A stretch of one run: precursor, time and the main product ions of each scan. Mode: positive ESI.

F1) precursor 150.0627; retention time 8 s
mz,intensity
77.0381,17
95.0494,27
105.0340,100
106.0340,7
116.9852,3

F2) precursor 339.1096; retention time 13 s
mz,intensity
105.0326,19
149.0600,7
156.0765,13
163.0749,10
199.0430,6
213.0975,5
215.0250,13
225.0587,6
251.0754,6
269.0837,5
284.9246,4
289.9261,4
290.9189,7
291.9719,4
309.9179,4
310.9242,4
312.9226,6
313.2129,5
314.9261,5
318.9207,6
337.1042,100
339.1129,6

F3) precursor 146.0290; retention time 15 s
mz,intensity
82.0650,13
84.0812,13
100.0741,11
102.0525,6
137.0392,5
144.1012,100

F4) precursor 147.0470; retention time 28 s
mz,intensity
77.0386,18
86.0598,100
87.0416,10
87.0639,5
95.0491,23
105.0349,64
106.0438,5
108.0456,16
109.0525,6
120.0437,11
126.0549,7

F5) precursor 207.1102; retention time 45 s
mz,intensity
84.9604,13
91.0528,6
103.0537,7
105.0335,20
118.0658,16
128.0495,39
129.0514,8
132.0811,7
133.0785,10
136.0729,5
145.0784,4
146.0593,100
147.0629,11
148.0386,13
148.1110,8
149.0578,4
149.1076,4
164.1050,4
166.0855,6
177.0808,6
188.0822,6
207.1112,44

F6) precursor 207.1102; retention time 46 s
mz,intensity
77.0390,6
84.9602,10
98.9854,8
105.0317,19
117.0570,5
118.0634,8
120.0821,5
122.0949,5
128.0490,49
129.0439,6
133.0729,5
134.0568,5
136.0479,4
146.0593,100
146.0950,6
147.0614,11
148.0392,12
149.1019,7
162.0547,5
166.0850,7
188.0816,7
207.1093,60

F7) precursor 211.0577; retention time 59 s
mz,intensity
77.0378,6
95.0485,12
105.0333,100
106.0365,5
149.0596,44
211.0556,4

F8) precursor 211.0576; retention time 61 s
mz,intensity
77.0385,5
95.0482,13
105.0332,100
106.0380,4
149.0602,38
211.0562,4

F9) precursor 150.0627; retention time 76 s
mz,intensity
77.0381,22
95.0489,32
105.0347,100
106.0367,10

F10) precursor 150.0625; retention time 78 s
mz,intensity
77.0391,22
95.0488,31
96.0551,4
105.0345,100
106.0405,5

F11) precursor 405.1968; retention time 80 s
mz,intensity
105.0331,9
144.0814,11
156.0751,3
163.0755,17
190.0520,4
195.0623,7
233.0783,21
234.0803,5
258.0295,5
302.1583,31
303.1606,7
328.1380,5
345.1642,100
346.1666,17
405.1952,15

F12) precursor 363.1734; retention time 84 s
mz,intensity
105.0329,9
106.0361,3
163.0747,13
164.0794,6
303.1415,100
304.1486,9

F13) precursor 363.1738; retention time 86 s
mz,intensity
105.0331,26
106.0351,8
144.0804,17
163.0748,19
164.0792,7
181.0936,5
183.0972,3
261.0644,4
303.1414,100
304.1468,12

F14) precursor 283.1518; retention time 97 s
mz,intensity
95.0521,10
98.0359,10
100.0745,11
105.0334,32
113.0583,30
114.0658,100
130.0643,36
169.0496,18
170.0566,12
194.0271,19
195.0705,47
196.0548,17
198.0496,19
210.0461,14
221.0475,15
222.0571,13
223.0937,66
224.0963,11
238.0783,21
257.0690,11
281.1382,11
283.1528,94

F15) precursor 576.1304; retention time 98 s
mz,intensity
105.0335,6
174.0217,6
192.0330,13
210.0446,31
218.0129,13
228.0550,34
236.0229,39
254.0336,100
255.0368,10
261.1086,11
272.0444,37
327.1025,23
337.1061,25
345.1139,27
365.1367,18
371.0901,15
383.0830,6
394.1197,9
397.0712,28
398.0745,11
415.0822,86
416.0851,21

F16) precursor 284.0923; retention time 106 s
mz,intensity
91.0541,100
92.0585,10
97.9906,18
116.0023,18
124.0069,17
130.0499,21
134.0121,14
142.0174,39
145.0484,10
160.0276,36
178.0383,10
185.0237,14
202.1083,12
203.0342,23
206.0477,13
218.0498,16
221.0452,33
236.0594,28
259.0760,30
260.0594,11
277.0862,61
278.0780,11

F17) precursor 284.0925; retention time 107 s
mz,intensity
84.0449,13
91.0541,100
97.9908,19
116.0024,20
124.0069,15
130.0496,20
142.0176,39
151.0485,12
152.0259,11
160.0287,46
178.0387,11
202.1084,13
203.0343,25
206.0490,16
218.0499,17
221.0442,36
224.0605,11
236.0588,25
259.0760,35
260.0600,11
277.0872,62
278.0736,12

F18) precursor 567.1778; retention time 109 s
mz,intensity
130.0492,5
206.0480,3
259.0762,35
260.0776,7
265.1177,4
277.0867,100
278.0888,17
287.1010,5
295.0959,6
303.0720,17
304.0770,4
312.0715,10
321.0786,5
337.1060,3
344.1273,15
345.1221,4
365.1351,6
395.1296,3
462.1735,4
479.1967,5
523.1887,4
567.1764,10

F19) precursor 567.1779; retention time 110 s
mz,intensity
130.0492,5
259.0753,33
260.0762,5
277.0862,100
278.0884,14
287.1017,5
295.0958,7
303.0716,21
304.0763,4
312.0713,9
344.1277,13
365.1368,4
395.1288,3
462.1704,3
479.1975,7
523.1875,4
567.1797,12

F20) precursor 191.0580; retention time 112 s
mz,intensity
91.0538,100
96.0153,5
109.9915,6
116.0008,6
116.0474,5
124.0057,21
135.0464,4
140.0017,5
142.0171,43
146.0960,5
147.0513,5
158.0112,10
160.0281,44
162.0564,10
175.0356,5
176.0206,12
178.0375,12
185.0240,6

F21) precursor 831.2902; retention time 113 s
mz,intensity
259.0754,14
277.0862,39
278.0883,5
312.0707,4
344.1296,19
345.1273,5
395.1287,4
435.1228,13
462.1700,5
479.1964,18
480.1999,5
523.1875,18
524.1893,6
567.1779,100
568.1810,35
569.1813,7

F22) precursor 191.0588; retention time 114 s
mz,intensity
65.0359,4
67.9811,4
91.0540,100
92.0601,4
97.9911,6
114.0223,4
121.0889,4
121.9902,5
124.0061,18
131.0732,5
132.0319,6
134.0105,10
140.0025,7
142.0169,25
158.0147,15
159.0452,4
160.0281,30
161.0332,6
162.0539,6
167.9959,4
176.0227,7
185.0243,6

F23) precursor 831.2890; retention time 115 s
mz,intensity
259.0755,15
277.0859,42
278.0898,6
303.0674,3
312.0710,3
344.1291,22
345.1268,6
395.1282,5
435.1232,15
462.1737,6
479.1978,19
480.1992,5
523.1878,14
524.1910,5
567.1778,100
568.1812,34
569.1813,6

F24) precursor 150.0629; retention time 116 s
mz,intensity
77.0390,26
78.0418,3
91.0540,5
95.0483,25
105.0338,100
106.0393,8
109.0523,5
134.0954,5
135.1048,5

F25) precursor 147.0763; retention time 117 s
mz,intensity
77.0384,14
84.0439,24
95.0497,29
96.0543,5
105.0340,100
134.0963,4

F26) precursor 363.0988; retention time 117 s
mz,intensity
91.0542,16
97.9905,17
105.0332,45
106.0363,9
116.0027,11
130.0494,22
134.0119,12
142.0167,11
160.0286,13
163.0759,37
164.0790,23
206.0501,14
210.0454,11
218.0498,18
221.0460,13
224.0593,16
236.0601,26
259.0754,67
260.0640,17
277.0861,100
278.0727,11
278.0877,14

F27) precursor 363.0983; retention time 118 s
mz,intensity
91.0539,22
97.9907,12
105.0329,37
106.0350,9
116.0024,10
130.0491,11
134.0125,12
142.0178,8
160.0291,13
163.0750,42
164.0788,11
167.0694,11
192.0342,8
200.1296,8
206.0500,12
210.0461,9
236.0597,28
259.0756,55
260.0621,13
277.0863,100
278.0696,16
312.0689,8

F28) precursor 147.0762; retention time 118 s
mz,intensity
77.0390,24
84.0437,18
84.9581,11
95.0491,33
105.0346,100
107.0481,5

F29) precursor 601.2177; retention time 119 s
mz,intensity
270.0729,5
287.1002,100
288.1035,14
337.1052,25
338.1087,6

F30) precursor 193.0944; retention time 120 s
mz,intensity
77.0386,3
91.0544,100
92.0569,5
97.9928,3
116.0025,8
124.0069,17
135.0450,4
140.0030,7
141.0332,3
142.0171,31
146.0612,4
147.0422,4
149.0366,3
156.0521,4
158.0114,13
160.0279,37
167.0126,4
167.9948,4
176.0235,9
178.0405,4
185.0233,6

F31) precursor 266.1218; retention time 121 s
mz,intensity
83.0600,4
84.0443,40
91.0538,45
92.0577,4
129.0656,5
130.0497,100
131.0528,9
136.0756,11
147.0765,6

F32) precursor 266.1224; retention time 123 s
mz,intensity
83.0597,4
84.0444,57
85.0481,3
91.0540,52
92.0577,6
129.0661,7
130.0496,100
131.0520,8
136.0755,15
144.9919,3
147.0764,7
163.0039,7
192.0887,15

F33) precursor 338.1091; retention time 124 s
mz,intensity
91.0551,20
110.0705,22
114.0670,88
129.0918,20
137.0581,46
141.0163,30
143.1066,18
149.0563,16
163.0375,39
167.0704,55
179.0692,18
193.0828,20
198.9995,16
223.0978,31
225.1082,17
240.9535,16
258.9622,77
276.1337,28
276.9733,15
304.1309,62
336.1808,17
338.1086,100

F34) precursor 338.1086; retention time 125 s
mz,intensity
91.0547,11
114.0666,89
122.0705,15
123.0521,15
125.0928,14
129.0918,20
135.0820,33
137.0596,42
143.1036,11
167.0703,45
181.0511,12
191.0737,18
193.0856,22
198.9944,23
223.0972,38
233.0891,14
233.9707,20
258.9649,37
276.1343,38
304.1317,50
336.1838,17
338.1090,100

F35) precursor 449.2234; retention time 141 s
mz,intensity
209.0784,6
261.1103,7
267.1201,5
346.1843,26
347.1883,5
389.1911,100
390.1944,20
449.2236,22

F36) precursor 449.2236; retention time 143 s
mz,intensity
114.0667,11
116.0717,12
120.0797,8
157.0750,6
201.0443,8
209.0786,36
233.0797,16
237.1097,6
239.0916,9
239.1266,7
261.0669,11
261.1108,38
263.0942,10
263.1404,14
265.1091,7
265.1404,6
267.1206,23
267.1567,8
346.1852,29
389.1914,100
390.1950,20
449.2267,25

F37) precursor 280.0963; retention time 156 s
mz,intensity
92.0499,34
93.0546,4
95.0609,4
108.0449,60
109.0483,5
110.0603,5
122.0720,8
123.0792,4
124.0875,100
125.0721,4
125.0902,8
156.0125,45
157.0153,5
186.0346,14
204.0452,60
205.0475,6
213.1150,19
214.1176,3

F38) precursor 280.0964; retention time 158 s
mz,intensity
92.0499,37
93.0541,4
95.0609,5
108.0448,58
109.0481,5
110.0604,5
122.0716,8
123.0792,3
124.0875,100
125.0734,4
125.0898,9
156.0126,49
157.0154,5
186.0346,15
204.0454,62
205.0473,6
213.1153,20
214.1178,4

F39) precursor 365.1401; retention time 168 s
mz,intensity
114.0671,21
130.0661,100
176.0725,58
365.1437,11

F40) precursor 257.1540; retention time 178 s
mz,intensity
83.0623,3
83.0877,6
84.0457,39
101.0730,3
111.0821,8
128.1096,4
129.0673,6
130.0518,100
131.0545,4
144.0826,4
147.0789,14

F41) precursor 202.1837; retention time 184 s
mz,intensity
81.0721,8
84.9603,5
91.0563,19
93.0724,8
95.0855,9
97.0671,18
99.0806,7
107.0878,6
109.0664,8
109.1030,12
117.0018,5
119.0877,7
121.0987,5
130.0668,5
136.0871,5
137.0964,5
143.1091,100
144.1134,6
147.0836,6
149.0992,6
167.1109,6
199.0696,6

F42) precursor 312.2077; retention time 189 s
mz,intensity
85.0294,5
105.0356,22
114.0683,34
121.0678,4
122.0730,11
127.1139,10
139.1143,6
149.0628,49
149.0988,6
150.0679,14
151.0434,7
181.0541,11
206.1694,39
207.1734,5
211.0795,5
234.1656,36
252.1764,100
253.1778,10
262.1605,9
280.1714,27
293.1453,4
294.1886,8

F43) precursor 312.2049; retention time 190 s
mz,intensity
105.0356,32
107.0509,12
109.1037,5
114.0677,9
120.0832,3
149.0629,100
150.0664,10
155.1105,5
252.1756,4
280.1725,7
294.1868,7

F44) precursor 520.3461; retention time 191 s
mz,intensity
87.0460,4
89.0614,68
90.0652,3
133.0888,100
134.0926,8
175.1008,3
177.1162,40
178.1195,3
221.1441,7
265.1715,3
267.1638,3
281.1425,3
291.1276,3
503.3188,20
504.3228,5
517.2396,8

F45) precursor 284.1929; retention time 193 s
mz,intensity
81.0723,6
85.0303,100
86.0334,3
93.0716,4
95.0524,4
95.0877,22
99.0461,5
105.0719,3
119.0890,3
123.0453,3
123.0833,12
141.0942,3
144.1053,17
145.1043,3
161.1002,4
225.1181,10
265.1506,5
284.1933,13

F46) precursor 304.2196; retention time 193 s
mz,intensity
83.0515,5
85.0304,100
97.1028,5
99.0462,5
119.0884,5
125.0995,10
127.0782,18
144.1055,19
145.0535,13
145.1051,6
146.0635,14
159.0941,9
173.1018,6
183.1053,5
188.0755,12
189.1327,5
191.1112,7
227.1340,7
247.0919,7
271.0922,5
286.1137,7
304.2195,43

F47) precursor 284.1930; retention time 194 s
mz,intensity
85.0305,100
86.0335,3
95.0873,19
123.0462,4
123.0826,7
144.1051,13
215.1308,3
225.1183,8
284.1933,14

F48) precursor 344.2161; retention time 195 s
mz,intensity
85.0304,76
91.0559,14
93.0730,10
95.0876,41
105.0360,34
105.0732,10
109.1036,18
114.0691,11
119.0879,69
123.0840,14
137.0992,83
144.1054,37
147.0840,83
163.0792,29
165.0948,87
181.0543,80
182.0570,10
239.1343,64
267.1310,16
285.1415,12
342.2046,12
344.2164,100

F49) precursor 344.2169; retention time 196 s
mz,intensity
81.0729,5
85.0306,26
95.0879,18
105.0359,17
109.1045,6
119.0890,12
123.0462,5
123.0833,5
123.1206,9
130.1259,30
137.0995,16
140.0499,13
144.1054,7
147.0845,15
153.0592,9
163.0798,12
165.0952,20
171.0695,5
181.0541,100
182.0575,12
239.1342,13
344.2162,20

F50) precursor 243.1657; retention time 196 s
mz,intensity
79.0562,10
81.0738,12
91.0568,16
93.0721,10
95.0884,12
97.0682,13
107.0872,19
109.0665,19
111.0844,12
113.0601,9
119.0895,17
121.1051,9
123.0822,16
125.0629,13
125.0996,10
130.0679,100
131.0894,10
133.1042,9
135.0848,11
145.1065,13
149.0986,18
170.0649,13

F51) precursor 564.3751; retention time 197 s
mz,intensity
87.0461,5
89.0621,55
131.0732,4
133.0893,100
134.0927,8
175.1008,4
177.1170,41
178.1204,5
221.1444,8
249.1191,4
307.1600,6
547.3492,23
548.3506,7
564.3754,5

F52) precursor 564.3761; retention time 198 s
mz,intensity
87.0461,5
89.0620,65
90.0656,4
131.0735,5
133.0894,100
134.0925,7
175.1001,3
177.1171,41
178.1210,3
221.1448,8
249.1184,4
265.1726,3
307.1605,4
547.3499,20
548.3534,6
564.3750,5

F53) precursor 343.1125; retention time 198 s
mz,intensity
85.0317,8
105.0359,26
105.0742,6
114.0686,10
123.0839,5
123.1195,12
130.1263,31
137.0643,6
137.0999,6
140.0512,16
149.0982,5
153.0601,7
155.0740,6
163.0795,34
171.0696,8
181.0546,100
182.0573,8
225.1156,11
239.1309,6
267.1650,10
323.1945,6
341.2042,23

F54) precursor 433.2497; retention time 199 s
mz,intensity
85.0305,49
109.1030,7
114.0682,5
122.0305,6
123.1202,10
130.0898,27
133.1051,5
144.1056,26
148.1022,5
151.1158,21
167.0744,7
169.1272,14
181.0548,18
233.0863,7
253.1512,75
254.1550,11
256.1620,16
267.1648,6
298.2104,8
313.2337,6
314.2431,5
433.2503,100

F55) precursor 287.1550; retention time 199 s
mz,intensity
93.0704,4
95.0877,4
105.0735,4
109.0684,5
114.0690,9
119.0882,5
123.0828,6
131.0888,5
145.0555,4
145.1053,5
147.0857,4
147.1208,4
149.1007,7
151.0789,4
173.1001,4
175.0796,5
191.1126,4
215.1313,79
233.1236,5
253.1817,6
285.1403,6
287.1549,100

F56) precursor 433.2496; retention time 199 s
mz,intensity
85.0305,50
107.0891,5
109.1039,10
114.0689,7
122.0301,7
123.1197,12
130.0895,23
133.1052,7
144.1059,26
151.1157,27
169.1277,16
177.0588,7
181.0556,13
233.0880,6
253.1504,72
254.1528,10
256.1628,14
267.1639,9
298.2110,9
313.2331,6
314.2383,6
433.2502,100

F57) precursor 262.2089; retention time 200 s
mz,intensity
93.0723,11
95.0881,10
97.0675,13
99.0468,12
99.0831,10
107.0876,15
109.1038,57
111.0831,11
121.1042,14
123.0835,68
123.1199,10
127.1147,20
130.0691,12
133.1048,25
135.0836,11
141.0950,12
149.1362,24
151.1161,100
169.1274,17
173.1368,14
191.1492,24
209.1597,57

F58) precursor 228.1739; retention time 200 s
mz,intensity
81.0716,19
91.0571,18
93.0720,27
95.0520,16
95.0876,31
97.0676,46
99.0474,14
105.0359,52
105.0725,32
107.0881,42
109.0675,34
109.1035,97
119.0894,16
121.1046,18
123.0840,61
123.1201,18
131.0897,14
133.1046,44
149.0632,43
149.1358,25
151.1163,100
169.1273,14

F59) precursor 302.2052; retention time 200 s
mz,intensity
85.0308,61
91.0556,16
95.0521,17
99.0466,21
99.0832,35
105.0725,29
117.0729,18
119.0887,35
127.0788,34
129.0750,18
133.1051,22
141.0957,19
143.0899,23
144.1045,50
145.0541,27
145.1052,16
147.0835,47
161.1008,53
170.0633,16
189.0970,20
207.1079,18
302.2049,100

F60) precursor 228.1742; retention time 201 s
mz,intensity
81.0722,17
85.0675,13
91.0572,13
93.0723,32
95.0516,16
95.0880,33
97.0667,23
105.0368,33
105.0725,31
107.0880,34
109.0681,14
109.1036,100
119.0882,15
121.1049,28
123.0837,73
123.1201,14
131.0883,17
133.1051,41
135.0843,17
149.0643,29
149.1369,24
151.1161,69

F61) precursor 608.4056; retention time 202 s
mz,intensity
87.0466,5
89.0622,58
131.0746,5
133.0898,100
134.0930,7
170.0650,9
175.1027,5
177.1175,43
178.1208,4
221.1451,9
265.1731,4
267.1653,30
268.1689,4
365.1504,4
367.2203,3
591.3793,22
592.3825,7
608.4046,8

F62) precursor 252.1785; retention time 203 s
mz,intensity
79.0573,4
83.0518,7
93.0722,4
109.1043,3
114.0693,100
121.0929,5
139.1160,32
151.1242,3
232.1782,6
250.1872,10
252.1770,3

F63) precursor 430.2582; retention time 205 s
mz,intensity
99.0470,6
102.0936,5
115.0425,12
123.1205,18
159.0704,31
176.0970,4
216.1299,100
217.1340,14
242.1477,6
430.2589,10

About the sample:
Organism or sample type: Homo sapiens
MS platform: impact
Study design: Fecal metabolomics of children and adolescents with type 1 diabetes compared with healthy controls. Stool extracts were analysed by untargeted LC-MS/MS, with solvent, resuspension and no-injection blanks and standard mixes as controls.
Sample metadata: material: feces; extract: methanol-water (1:1); method: C18 reverse phase, positive ESI, Bruker Maxis Impact; clinical group: type 1 diabetes
Project: SEED Grants - - Fecal
Keywords: GNPS, SEED Grants, Metabolomics, Fecal
Accession: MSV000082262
